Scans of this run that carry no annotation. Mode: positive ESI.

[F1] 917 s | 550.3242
86.097 = 1%, 122.917 = 1%, 124.938 = 44%, 142.948 = 42%, 184.074 = 6%, 239.094 = 1%, 288.721 = 1%, 448.376 = 18%, 451.216 = 1%, 530.584 = 1%, 550.324 = 100%

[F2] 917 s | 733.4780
60.082 = 2%, 86.097 = 13%, 104.108 = 2%, 125.000 = 7%, 184.073 = 100%, 185.078 = 5%, 356.985 = 1%, 439.221 = 2%, 723.997 = 1%

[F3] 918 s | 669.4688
60.082 = 3%, 67.055 = 4%, 86.097 = 42%, 91.058 = 4%, 125.001 = 8%, 146.982 = 28%, 184.073 = 100%, 269.814 = 2%, 319.793 = 2%, 333.204 = 3%, 389.235 = 2%, 412.814 = 2%, 446.440 = 3%, 486.427 = 25%

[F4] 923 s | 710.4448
60.082 = 2%, 77.087 = 1%, 86.097 = 13%, 108.868 = 1%, 125.000 = 3%, 184.073 = 100%, 185.077 = 6%, 186.079 = 2%, 456.849 = 2%

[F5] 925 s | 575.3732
60.082 = 4%, 69.046 = 3%, 71.074 = 6%, 71.078 = 30%, 86.097 = 15%, 91.886 = 2%, 125.001 = 3%, 128.058 = 2%, 184.073 = 100%, 278.161 = 3%, 575.366 = 16%

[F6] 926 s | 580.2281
86.097 = 15%, 103.006 = 4%, 125.000 = 7%, 168.991 = 4%, 184.073 = 100%, 199.853 = 3%, 280.871 = 4%, 290.909 = 4%, 492.442 = 4%, 569.389 = 5%, 580.223 = 6%

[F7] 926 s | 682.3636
60.082 = 4%, 67.055 = 2%, 86.097 = 14%, 104.108 = 2%, 105.070 = 2%, 125.000 = 8%, 184.073 = 100%, 185.077 = 8%, 199.993 = 2%, 272.296 = 2%, 370.437 = 2%, 446.349 = 2%, 671.639 = 2%, 678.196 = 2%

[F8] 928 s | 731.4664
60.082 = 2%, 86.097 = 17%, 95.086 = 1%, 104.108 = 2%, 125.000 = 6%, 126.011 = 1%, 131.892 = 1%, 184.073 = 100%, 185.077 = 8%, 506.137 = 1%, 601.628 = 2%, 668.398 = 1%, 723.932 = 2%, 731.462 = 14%

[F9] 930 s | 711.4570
59.061 = 3%, 60.082 = 3%, 70.986 = 8%, 70.990 = 28%, 86.097 = 13%, 104.108 = 3%, 125.000 = 5%, 177.129 = 2%, 184.073 = 100%, 185.078 = 3%, 221.891 = 2%, 516.986 = 3%, 613.482 = 5%, 662.663 = 3%

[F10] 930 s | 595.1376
73.047 = 5%, 86.097 = 8%, 91.058 = 20%, 184.073 = 88%, 223.065 = 15%, 225.042 = 24%, 281.051 = 14%, 285.009 = 17%, 297.082 = 79%, 299.062 = 100%, 355.070 = 35%, 371.103 = 7%, 373.081 = 8%, 547.714 = 4%

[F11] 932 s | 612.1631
73.048 = 11%, 91.058 = 19%, 184.073 = 6%, 223.064 = 31%, 225.043 = 30%, 281.051 = 17%, 285.010 = 20%, 297.082 = 58%, 299.062 = 100%, 355.070 = 43%, 371.101 = 10%, 373.080 = 16%, 595.137 = 9%, 612.164 = 39%

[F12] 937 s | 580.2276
86.097 = 8%, 94.914 = 6%, 184.073 = 100%, 580.230 = 23%

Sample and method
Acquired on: Q Exactive
Run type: standard
Method: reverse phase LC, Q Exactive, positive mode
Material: lipid standard mix
Data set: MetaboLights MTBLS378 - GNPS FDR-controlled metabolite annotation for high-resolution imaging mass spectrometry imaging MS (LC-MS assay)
